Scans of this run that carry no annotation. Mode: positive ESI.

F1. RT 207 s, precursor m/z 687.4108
  71.048 / 5
  73.025 / 2
  154.984 / 7
  155.084 / 2
  205.163 / 2
  215.143 / 3
  223.116 / 2
  251.058 / 2
  271.094 / 2
  283.078 / 2
  437.323 / 2
  463.321 / 3
  503.148 / 6
  627.328 / 2
  627.391 / 26
  628.404 / 5
  685.454 / 2
  687.411 / 100

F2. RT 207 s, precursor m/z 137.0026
  74.011 / 5
  77.917 / 9
  77.987 / 40
  78.989 / 8
  86.003 / 22
  86.075 / 5
  86.992 / 52
  87.927 / 5
  87.977 / 4
  90.954 / 4
  92.078 / 4
  95.009 / 100
  95.999 / 65
  97.005 / 7
  99.001 / 4
  104.013 / 56
  104.137 / 6
  125.017 / 8

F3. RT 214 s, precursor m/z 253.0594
  91.054 / 21
  95.008 / 100
  115.052 / 20
  116.009 / 63
  117.071 / 41
  119.085 / 20
  128.065 / 39
  129.042 / 26
  131.050 / 26
  134.979 / 68
  143.090 / 24
  152.993 / 37
  169.102 / 20
  171.001 / 48
  184.050 / 91
  187.113 / 31
  199.064 / 25
  215.105 / 46

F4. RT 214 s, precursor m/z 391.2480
  95.084 / 23
  136.978 / 18
  142.078 / 17
  147.046 / 10
  147.115 / 13
  149.063 / 41
  160.987 / 10
  172.950 / 15
  192.956 / 12
  198.039 / 14
  215.172 / 10
  229.097 / 18
  232.126 / 16
  252.060 / 11
  267.018 / 10
  277.075 / 17
  300.109 / 10
  391.245 / 100

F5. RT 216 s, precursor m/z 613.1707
  133.065 / 3
  172.128 / 2
  173.007 / 2
  185.096 / 2
  224.009 / 11
  242.017 / 3
  255.990 / 2
  293.073 / 2
  309.074 / 34
  310.029 / 2
  310.075 / 4
  327.083 / 37
  328.083 / 4
  333.027 / 2
  467.719 / 3
  493.116 / 2
  610.944 / 2
  613.171 / 100

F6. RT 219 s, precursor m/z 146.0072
  77.987 / 8
  85.998 / 12
  86.995 / 27
  87.897 / 5
  87.928 / 6
  88.967 / 6
  90.949 / 17
  95.010 / 100
  95.998 / 39
  97.005 / 13
  102.949 / 8
  103.996 / 6
  104.013 / 36
  108.960 / 9
  114.987 / 7
  116.009 / 7
  122.934 / 6
  125.012 / 7

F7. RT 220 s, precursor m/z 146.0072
  70.958 / 5
  71.930 / 5
  72.935 / 8
  77.989 / 6
  78.989 / 4
  85.999 / 8
  86.994 / 16
  87.993 / 5
  88.968 / 4
  95.009 / 100
  95.998 / 14
  97.104 / 3
  104.014 / 27
  108.013 / 5
  120.960 / 4
  125.951 / 3
  134.917 / 14
  138.930 / 7

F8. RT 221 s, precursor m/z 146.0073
  73.936 / 6
  77.987 / 34
  86.001 / 20
  86.992 / 76
  87.906 / 7
  87.998 / 20
  88.968 / 11
  90.949 / 12
  95.009 / 100
  95.999 / 64
  97.001 / 12
  97.987 / 10
  104.016 / 60
  112.987 / 8
  113.021 / 10
  116.914 / 14
  134.921 / 10
  135.921 / 7

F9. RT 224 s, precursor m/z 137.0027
  76.997 / 12
  77.987 / 38
  86.001 / 13
  86.961 / 7
  86.992 / 67
  87.092 / 3
  87.996 / 7
  88.990 / 4
  95.010 / 100
  95.998 / 70
  97.000 / 6
  97.992 / 4
  102.952 / 6
  103.989 / 3
  104.014 / 20
  105.001 / 5
  116.004 / 9
  125.011 / 3

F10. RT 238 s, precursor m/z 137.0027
  77.987 / 8
  85.874 / 6
  86.002 / 15
  86.991 / 67
  92.943 / 3
  93.102 / 9
  95.009 / 100
  95.997 / 29
  97.002 / 5
  102.955 / 18
  104.015 / 52
  105.015 / 5
  109.004 / 5
  117.000 / 7
  124.999 / 11
  129.012 / 6

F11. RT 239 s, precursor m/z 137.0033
  76.996 / 9
  77.986 / 27
  80.012 / 10
  86.000 / 17
  86.869 / 6
  86.906 / 7
  86.937 / 5
  86.993 / 100
  95.009 / 49
  95.998 / 50
  102.952 / 3
  103.979 / 5
  104.014 / 40
  105.002 / 6
  116.003 / 12
  118.000 / 10
  120.961 / 5

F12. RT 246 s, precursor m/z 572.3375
  70.065 / 11
  112.088 / 6
  137.061 / 2
  175.076 / 6
  223.097 / 4
  245.121 / 13
  246.121 / 3
  263.128 / 9
  287.146 / 2
  288.123 / 11
  289.126 / 3
  304.165 / 2
  305.154 / 8
  322.177 / 100
  323.180 / 23
  390.239 / 2
  572.338 / 35

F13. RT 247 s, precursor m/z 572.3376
  70.064 / 5
  112.086 / 5
  137.061 / 3
  175.076 / 4
  204.068 / 3
  245.116 / 9
  263.125 / 7
  275.119 / 2
  280.153 / 3
  287.136 / 3
  288.123 / 7
  289.130 / 4
  305.153 / 6
  322.055 / 2
  322.176 / 100
  323.179 / 16
  390.236 / 3
  572.336 / 29

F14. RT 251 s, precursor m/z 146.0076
  76.996 / 31
  77.987 / 54
  78.988 / 33
  86.003 / 51
  86.993 / 100
  87.050 / 12
  88.954 / 29
  95.011 / 94
  96.927 / 13
  103.902 / 19
  104.017 / 30
  118.984 / 28
  125.016 / 39
  134.922 / 51

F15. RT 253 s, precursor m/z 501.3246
  93.070 / 4
  97.064 / 6
  107.049 / 5
  107.086 / 4
  121.101 / 14
  125.097 / 13
  139.113 / 16
  149.098 / 10
  153.094 / 6
  167.106 / 25
  177.093 / 11
  195.103 / 27
  223.168 / 4
  237.147 / 6
  251.164 / 100
  252.167 / 7
  319.225 / 13
  501.323 / 40

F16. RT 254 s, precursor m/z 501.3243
  107.089 / 6
  111.082 / 7
  119.086 / 7
  121.101 / 13
  135.116 / 6
  139.115 / 7
  149.102 / 12
  153.089 / 5
  153.126 / 7
  161.097 / 6
  167.107 / 36
  177.094 / 16
  195.103 / 25
  251.165 / 100
  252.171 / 7
  319.221 / 7
  320.237 / 5
  501.322 / 33

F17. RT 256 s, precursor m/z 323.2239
  88.958 / 11
  93.070 / 19
  95.087 / 9
  97.065 / 27
  105.066 / 14
  107.087 / 25
  111.084 / 21
  121.101 / 34
  125.098 / 17
  135.085 / 25
  135.118 / 27
  145.100 / 10
  167.108 / 26
  177.093 / 19
  195.104 / 37
  245.134 / 12
  251.167 / 100
  323.222 / 26

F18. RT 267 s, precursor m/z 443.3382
  177.091 / 2
  215.068 / 1
  243.132 / 1
  270.126 / 1
  295.148 / 1
  297.112 / 1
  315.124 / 2
  343.182 / 1
  355.153 / 1
  355.190 / 1
  369.172 / 1
  385.166 / 1
  387.186 / 4
  415.244 / 1
  423.265 / 1
  425.196 / 2
  425.232 / 2
  443.335 / 100

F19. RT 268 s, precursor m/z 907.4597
  465.226 / 100
  466.229 / 22
  467.232 / 3
  483.236 / 20
  484.242 / 5

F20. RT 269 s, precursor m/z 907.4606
  465.226 / 100
  466.229 / 22
  467.233 / 2
  483.237 / 33
  484.241 / 7

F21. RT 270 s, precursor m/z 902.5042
  317.139 / 2
  369.171 / 4
  387.181 / 21
  388.186 / 4
  415.248 / 3
  443.244 / 100
  444.247 / 24
  445.251 / 2

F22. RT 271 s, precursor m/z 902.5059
  317.138 / 3
  369.170 / 4
  387.180 / 22
  388.183 / 4
  415.249 / 3
  443.244 / 100
  444.247 / 23
  445.249 / 3

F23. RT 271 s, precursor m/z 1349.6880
  465.226 / 100
  466.229 / 21
  467.233 / 4
  483.237 / 31
  484.240 / 8

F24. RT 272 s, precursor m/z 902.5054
  211.095 / 9
  251.163 / 2
  317.138 / 4
  343.158 / 3
  369.167 / 5
  385.161 / 3
  387.180 / 25
  388.185 / 6
  415.243 / 3
  443.165 / 3
  443.243 / 100
  444.246 / 20
  445.242 / 3

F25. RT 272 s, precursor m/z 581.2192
  334.000 / 16
  347.976 / 46
  393.049 / 11
  404.039 / 90
  405.041 / 14
  406.039 / 12
  418.019 / 100
  419.020 / 20
  420.011 / 24
  428.050 / 18
  432.029 / 51
  434.029 / 18
  460.102 / 19
  474.081 / 35
  483.120 / 43
  484.122 / 15
  558.202 / 99
  559.202 / 23

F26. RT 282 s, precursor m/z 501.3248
  97.064 / 6
  107.087 / 9
  111.083 / 5
  121.101 / 15
  125.060 / 4
  125.096 / 4
  139.112 / 6
  149.098 / 14
  153.092 / 6
  167.107 / 32
  177.092 / 4
  195.103 / 29
  196.103 / 4
  251.166 / 100
  252.169 / 14
  263.159 / 4
  319.231 / 10
  501.321 / 47

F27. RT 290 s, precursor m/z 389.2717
  93.069 / 8
  97.065 / 52
  105.070 / 10
  107.083 / 15
  121.102 / 62
  122.104 / 10
  125.060 / 14
  125.097 / 10
  135.117 / 7
  139.112 / 59
  149.097 / 16
  153.089 / 9
  163.117 / 10
  167.108 / 43
  195.102 / 60
  196.106 / 7
  251.166 / 100
  293.174 / 36

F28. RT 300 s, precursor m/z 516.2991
  178.087 / 5
  192.103 / 3
  205.081 / 2
  206.085 / 3
  220.097 / 23
  221.098 / 2
  234.149 / 3
  248.128 / 11
  249.137 / 2
  262.145 / 71
  263.147 / 9
  266.139 / 18
  267.144 / 3
  280.155 / 100
  281.157 / 16
  316.195 / 3
  334.201 / 2
  516.299 / 9

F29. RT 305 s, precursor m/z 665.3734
  139.041 / 7
  159.077 / 8
  222.078 / 42
  223.079 / 13
  237.154 / 15
  278.141 / 60
  279.144 / 22
  327.162 / 8
  415.213 / 8
  415.278 / 9
  429.230 / 100
  430.237 / 15
  482.316 / 8
  483.273 / 16
  535.250 / 7
  645.461 / 8
  647.360 / 61
  648.363 / 33

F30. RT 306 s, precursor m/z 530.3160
  192.102 / 3
  202.086 / 2
  205.084 / 6
  220.096 / 21
  233.105 / 3
  234.149 / 3
  262.145 / 71
  263.146 / 12
  276.153 / 4
  280.155 / 100
  281.161 / 22
  294.169 / 16
  530.313 / 9

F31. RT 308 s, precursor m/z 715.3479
  223.095 / 1
  251.112 / 2
  465.187 / 15
  466.195 / 3
  479.144 / 2
  479.205 / 63
  480.212 / 14
  481.212 / 2
  533.251 / 13
  534.255 / 7
  535.248 / 1
  715.349 / 100

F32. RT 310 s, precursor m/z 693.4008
  251.166 / 12
  369.170 / 10
  387.180 / 14
  437.232 / 9
  443.243 / 88
  444.247 / 16
  455.245 / 10
  457.222 / 13
  463.211 / 9
  493.259 / 12
  507.277 / 8
  511.308 / 22
  521.290 / 17
  577.351 / 20
  619.332 / 10
  657.379 / 9
  675.391 / 100
  676.394 / 29

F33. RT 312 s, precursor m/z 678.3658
  194.047 / 17
  195.028 / 8
  236.092 / 68
  237.094 / 10
  274.147 / 2
  292.154 / 100
  293.158 / 15
  429.230 / 4
  443.241 / 3
  661.374 / 7
  662.376 / 3
  678.369 / 19

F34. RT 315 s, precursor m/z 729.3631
  395.148 / 1
  452.110 / 2
  479.205 / 64
  480.211 / 22
  497.202 / 2
  547.273 / 18
  548.274 / 4
  729.366 / 100

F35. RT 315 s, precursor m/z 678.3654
  194.046 / 17
  195.030 / 9
  224.093 / 2
  236.092 / 73
  237.094 / 10
  274.144 / 3
  292.155 / 100
  293.124 / 3
  293.153 / 7
  294.165 / 2
  428.276 / 2
  678.368 / 25

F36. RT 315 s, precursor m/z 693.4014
  251.166 / 8
  369.167 / 7
  387.182 / 14
  425.231 / 7
  439.211 / 13
  443.243 / 93
  444.247 / 24
  457.221 / 21
  493.260 / 11
  511.305 / 21
  521.291 / 7
  577.321 / 7
  577.355 / 14
  619.329 / 8
  657.379 / 9
  675.392 / 100
  676.395 / 28
  693.396 / 12

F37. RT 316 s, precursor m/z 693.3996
  251.165 / 10
  369.169 / 12
  387.179 / 14
  425.232 / 9
  439.213 / 14
  443.243 / 70
  444.245 / 16
  457.224 / 39
  463.214 / 7
  493.260 / 8
  511.306 / 21
  521.290 / 8
  577.350 / 15
  619.331 / 9
  657.382 / 6
  675.391 / 100
  676.395 / 32
  677.393 / 7

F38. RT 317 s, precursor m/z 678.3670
  194.046 / 18
  195.029 / 7
  224.088 / 2
  236.093 / 82
  237.096 / 10
  250.108 / 3
  274.146 / 4
  292.155 / 100
  293.158 / 13
  428.277 / 2
  429.226 / 3
  443.244 / 2
  678.370 / 18

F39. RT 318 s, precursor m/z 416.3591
  79.019 / 97
  80.024 / 7
  84.088 / 5
  86.062 / 13
  93.072 / 6
  97.066 / 9
  97.104 / 13
  100.075 / 6
  109.101 / 5
  119.086 / 8
  135.125 / 5
  254.249 / 5
  303.303 / 12
  321.315 / 16
  322.318 / 7
  338.343 / 100
  339.348 / 12
  385.170 / 9

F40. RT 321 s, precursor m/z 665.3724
  139.114 / 9
  237.149 / 11
  251.161 / 8
  303.117 / 6
  313.140 / 6
  355.157 / 10
  373.160 / 10
  387.215 / 6
  397.202 / 10
  411.222 / 17
  415.211 / 52
  416.216 / 10
  429.226 / 87
  430.233 / 29
  647.362 / 100
  648.368 / 25
  649.371 / 8
  665.365 / 10

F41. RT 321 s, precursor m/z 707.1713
  177.093 / 4
  247.133 / 4
  249.150 / 2
  265.145 / 5
  289.145 / 5
  301.061 / 2
  369.172 / 3
  373.163 / 3
  439.209 / 14
  440.220 / 6
  457.226 / 35
  458.225 / 9
  459.234 / 2
  497.290 / 5
  605.319 / 2
  689.372 / 14
  690.373 / 8
  707.173 / 100

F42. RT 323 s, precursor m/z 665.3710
  139.112 / 12
  191.144 / 6
  237.148 / 18
  317.139 / 7
  327.156 / 6
  345.165 / 11
  353.139 / 15
  369.169 / 8
  387.183 / 10
  387.211 / 7
  411.217 / 22
  415.209 / 6
  429.229 / 100
  430.231 / 25
  619.369 / 8
  647.361 / 69
  648.364 / 28
  665.373 / 10

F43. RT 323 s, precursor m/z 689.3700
  97.067 / 4
  177.064 / 3
  177.093 / 53
  178.096 / 8
  247.134 / 57
  248.138 / 10
  385.165 / 4
  507.265 / 5
  535.291 / 3
  591.330 / 5
  592.347 / 3
  601.324 / 4
  605.312 / 42
  606.317 / 9
  643.370 / 7
  671.364 / 12
  672.364 / 5
  689.371 / 100

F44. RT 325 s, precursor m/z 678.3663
  194.047 / 18
  195.029 / 7
  236.092 / 71
  237.096 / 12
  250.107 / 3
  274.141 / 2
  292.155 / 100
  293.159 / 12
  411.216 / 2
  428.281 / 2
  429.229 / 14
  443.246 / 4
  661.381 / 9
  678.368 / 14

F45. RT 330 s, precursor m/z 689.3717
  80.947 / 3
  177.091 / 18
  219.141 / 4
  247.135 / 26
  248.142 / 4
  371.191 / 6
  438.232 / 4
  439.212 / 3
  589.321 / 3
  591.336 / 7
  601.331 / 4
  605.315 / 19
  606.302 / 3
  625.353 / 6
  647.348 / 5
  671.364 / 13
  672.364 / 9
  689.372 / 100

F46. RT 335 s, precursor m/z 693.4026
  167.108 / 4
  195.102 / 3
  251.167 / 6
  317.136 / 4
  345.174 / 7
  353.136 / 4
  369.173 / 8
  387.183 / 7
  401.229 / 8
  425.234 / 21
  426.235 / 3
  443.244 / 100
  444.248 / 23
  511.310 / 4
  647.401 / 3
  675.394 / 52
  676.394 / 17
  693.405 / 9

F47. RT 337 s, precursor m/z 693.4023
  167.106 / 3
  195.103 / 3
  251.165 / 13
  317.139 / 5
  327.159 / 3
  345.169 / 8
  353.136 / 5
  369.172 / 9
  387.180 / 9
  401.231 / 4
  425.233 / 18
  426.238 / 4
  443.244 / 100
  444.248 / 23
  647.402 / 3
  675.394 / 53
  676.397 / 17
  693.403 / 8

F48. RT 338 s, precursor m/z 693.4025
  195.099 / 3
  251.164 / 13
  317.138 / 6
  345.168 / 5
  353.141 / 3
  369.171 / 7
  370.175 / 3
  387.181 / 10
  401.236 / 4
  425.231 / 18
  426.237 / 4
  443.244 / 100
  444.248 / 20
  445.250 / 5
  647.399 / 5
  675.393 / 48
  676.396 / 16
  693.400 / 9

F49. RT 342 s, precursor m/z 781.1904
  93.056 / 3
  167.057 / 6
  222.079 / 3
  227.052 / 5
  300.058 / 3
  304.007 / 3
  361.026 / 4
  373.099 / 3
  442.295 / 3
  475.045 / 3
  487.232 / 5
  532.113 / 4
  555.268 / 8
  556.275 / 3
  557.298 / 4
  588.562 / 5
  656.794 / 5
  781.189 / 100

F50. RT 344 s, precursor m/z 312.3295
  70.061 / 6
  84.079 / 20
  110.959 / 8
  138.129 / 5
  184.887 / 3
  294.313 / 6
  312.331 / 100

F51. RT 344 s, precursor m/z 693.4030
  167.107 / 3
  195.103 / 3
  251.165 / 12
  317.140 / 4
  327.161 / 3
  345.171 / 6
  353.138 / 3
  369.171 / 7
  387.180 / 7
  401.228 / 7
  425.232 / 14
  426.237 / 5
  443.244 / 100
  444.248 / 22
  445.249 / 4
  675.393 / 38
  676.397 / 12
  693.409 / 5

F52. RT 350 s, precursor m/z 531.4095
  70.065 / 14
  71.083 / 20
  85.101 / 19
  90.978 / 10
  105.000 / 100
  121.027 / 10
  123.013 / 19
  184.889 / 14
  195.896 / 9
  225.787 / 12
  226.955 / 20
  237.182 / 9
  291.200 / 19
  311.004 / 11
  335.185 / 9
  345.216 / 40
  419.017 / 13
  464.912 / 10

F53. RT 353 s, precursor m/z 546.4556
  71.078 / 3
  108.083 / 2
  119.086 / 8
  131.076 / 2
  160.121 / 3
  161.133 / 3
  169.108 / 2
  184.894 / 3
  238.962 / 2
  282.257 / 2
  282.317 / 80
  283.319 / 17
  298.307 / 3
  362.340 / 14
  502.462 / 7
  503.353 / 2
  503.460 / 3
  546.456 / 100

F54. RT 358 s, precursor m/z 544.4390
  83.085 / 4
  97.063 / 3
  144.064 / 4
  162.104 / 3
  162.998 / 3
  175.115 / 2
  177.128 / 52
  219.139 / 6
  263.129 / 18
  264.131 / 5
  282.316 / 100
  283.320 / 17
  298.310 / 5
  322.313 / 5
  324.327 / 9
  368.317 / 3
  500.448 / 4
  544.439 / 86

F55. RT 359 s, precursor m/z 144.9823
  98.952 / 21
  108.944 / 7
  121.966 / 100
  122.130 / 3
  131.921 / 3
  131.964 / 29
  143.074 / 6

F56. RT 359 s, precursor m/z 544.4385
  111.084 / 3
  135.084 / 3
  162.105 / 4
  177.097 / 2
  177.130 / 23
  219.141 / 5
  263.129 / 5
  280.295 / 4
  282.317 / 100
  283.321 / 22
  298.310 / 11
  299.315 / 4
  322.309 / 15
  323.309 / 3
  368.316 / 2
  500.450 / 4
  544.438 / 60

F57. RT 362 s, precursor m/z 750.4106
  147.119 / 2
  331.146 / 2
  333.070 / 3
  387.207 / 3
  487.189 / 2
  489.184 / 2
  693.354 / 13
  694.353 / 6
  695.351 / 5
  709.384 / 100
  710.387 / 38
  711.386 / 34
  712.387 / 3

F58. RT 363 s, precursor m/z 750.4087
  147.117 / 3
  331.145 / 4
  333.065 / 3
  387.208 / 3
  431.114 / 2
  693.352 / 14
  694.355 / 6
  695.347 / 5
  709.385 / 100
  710.386 / 39
  711.381 / 27
  712.374 / 4

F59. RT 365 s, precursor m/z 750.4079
  331.148 / 3
  333.066 / 2
  387.208 / 4
  487.177 / 4
  693.353 / 11
  694.347 / 3
  709.384 / 100
  710.389 / 35
  711.379 / 35
  712.378 / 3

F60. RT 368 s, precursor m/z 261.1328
  77.036 / 4
  96.941 / 4
  104.910 / 4
  105.040 / 7
  105.072 / 5
  107.051 / 5
  116.973 / 4
  118.092 / 5
  124.964 / 4
  128.054 / 7
  129.070 / 4
  152.988 / 4
  161.096 / 3
  164.939 / 5
  170.999 / 12
  175.993 / 6
  228.896 / 8
  261.131 / 100

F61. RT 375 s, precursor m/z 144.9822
  80.940 / 6
  98.950 / 12
  118.971 / 5
  121.966 / 100
  131.963 / 53

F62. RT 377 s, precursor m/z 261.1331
  74.935 / 5
  91.056 / 18
  92.949 / 5
  133.064 / 11
  133.099 / 9
  139.929 / 5
  144.090 / 7
  152.953 / 7
  154.949 / 5
  160.057 / 6
  164.108 / 5
  170.995 / 18
  172.966 / 6
  190.990 / 13
  194.006 / 10
  228.896 / 9
  230.876 / 6
  261.132 / 100

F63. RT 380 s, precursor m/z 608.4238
  90.976 / 2
  162.996 / 1
  238.904 / 1
  269.864 / 1
  270.977 / 1
  281.074 / 1
  306.899 / 1
  308.117 / 1
  314.968 / 1
  408.157 / 2
  442.350 / 1
  450.193 / 1
  450.468 / 2
  496.542 / 1
  526.933 / 2
  591.673 / 1
  603.042 / 2
  608.422 / 100

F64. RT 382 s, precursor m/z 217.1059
  80.933 / 8
  80.947 / 10
  91.056 / 6
  109.105 / 19
  110.914 / 7
  132.994 / 12
  135.928 / 5
  139.080 / 6
  153.936 / 6
  169.949 / 10
  190.097 / 10
  217.105 / 100

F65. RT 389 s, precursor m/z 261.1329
  81.069 / 5
  94.040 / 5
  107.048 / 4
  122.063 / 5
  122.942 / 3
  128.063 / 4
  134.098 / 3
  139.990 / 4
  147.953 / 4
  155.087 / 4
  180.988 / 4
  182.944 / 3
  194.014 / 11
  200.960 / 5
  218.968 / 5
  230.874 / 7
  233.895 / 5
  261.132 / 100

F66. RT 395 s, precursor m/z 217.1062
  80.951 / 21
  94.940 / 12
  113.115 / 12
  116.973 / 10
  119.966 / 7
  121.963 / 9
  129.045 / 5
  146.102 / 11
  171.939 / 7
  175.122 / 6
  217.105 / 100

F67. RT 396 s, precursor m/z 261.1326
  74.937 / 8
  92.948 / 4
  119.049 / 4
  122.060 / 4
  123.044 / 4
  124.930 / 6
  126.853 / 7
  133.980 / 6
  147.080 / 6
  152.954 / 9
  161.098 / 6
  166.989 / 4
  170.996 / 12
  176.004 / 5
  210.881 / 8
  228.881 / 6
  233.889 / 5
  261.133 / 100

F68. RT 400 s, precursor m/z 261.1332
  74.929 / 4
  92.951 / 3
  123.926 / 3
  138.980 / 4
  143.056 / 4
  146.075 / 4
  150.929 / 4
  151.114 / 4
  170.118 / 5
  170.992 / 7
  175.110 / 4
  177.012 / 3
  189.102 / 3
  193.048 / 3
  194.012 / 11
  228.898 / 7
  251.910 / 3
  261.131 / 100

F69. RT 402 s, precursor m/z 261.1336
  84.056 / 4
  92.944 / 6
  107.045 / 3
  123.040 / 3
  129.044 / 3
  136.088 / 3
  154.966 / 3
  156.945 / 3
  159.082 / 3
  170.994 / 13
  189.095 / 3
  194.018 / 5
  204.012 / 6
  204.106 / 6
  228.899 / 3
  230.886 / 3
  255.103 / 4
  261.132 / 100

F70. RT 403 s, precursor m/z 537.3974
  130.056 / 1
  153.074 / 1
  184.889 / 2
  197.077 / 1
  216.920 / 2
  233.983 / 1
  271.000 / 1
  281.302 / 2
  282.149 / 1
  282.281 / 11
  283.284 / 2
  299.304 / 1
  307.156 / 1
  371.152 / 2
  418.291 / 1
  492.830 / 1
  535.256 / 1
  537.397 / 100

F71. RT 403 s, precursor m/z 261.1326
  105.070 / 10
  107.050 / 5
  107.954 / 5
  110.957 / 9
  119.054 / 7
  123.045 / 7
  134.932 / 6
  144.066 / 8
  149.084 / 5
  156.964 / 5
  170.995 / 11
  171.998 / 5
  178.945 / 5
  178.988 / 5
  188.994 / 4
  238.881 / 5
  246.900 / 5
  261.131 / 100

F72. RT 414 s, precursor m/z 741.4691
  251.050 / 9
  327.080 / 26
  328.081 / 5
  383.143 / 47
  384.141 / 5
  439.205 / 61
  440.208 / 12
  495.269 / 85
  496.273 / 25
  551.330 / 56
  552.335 / 16
  607.329 / 5
  607.391 / 66
  608.394 / 23
  663.456 / 100
  664.461 / 36
  665.470 / 9
  685.435 / 8

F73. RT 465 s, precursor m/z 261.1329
  103.055 / 4
  105.070 / 6
  115.044 / 5
  119.047 / 4
  119.086 / 3
  128.062 / 3
  133.063 / 8
  137.054 / 3
  143.083 / 3
  144.060 / 4
  158.073 / 3
  161.096 / 4
  168.216 / 5
  170.996 / 4
  191.115 / 4
  215.049 / 6
  220.170 / 4
  261.131 / 100

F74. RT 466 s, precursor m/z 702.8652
  90.976 / 45
  158.965 / 49
  216.922 / 2
  226.952 / 100
  294.941 / 10
  362.925 / 31
  430.914 / 31
  498.899 / 3

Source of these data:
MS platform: Maxis II HD Bruker q-TOF
Study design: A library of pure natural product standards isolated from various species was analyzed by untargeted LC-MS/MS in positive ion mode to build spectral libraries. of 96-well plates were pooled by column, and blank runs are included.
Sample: run type: standard
Title: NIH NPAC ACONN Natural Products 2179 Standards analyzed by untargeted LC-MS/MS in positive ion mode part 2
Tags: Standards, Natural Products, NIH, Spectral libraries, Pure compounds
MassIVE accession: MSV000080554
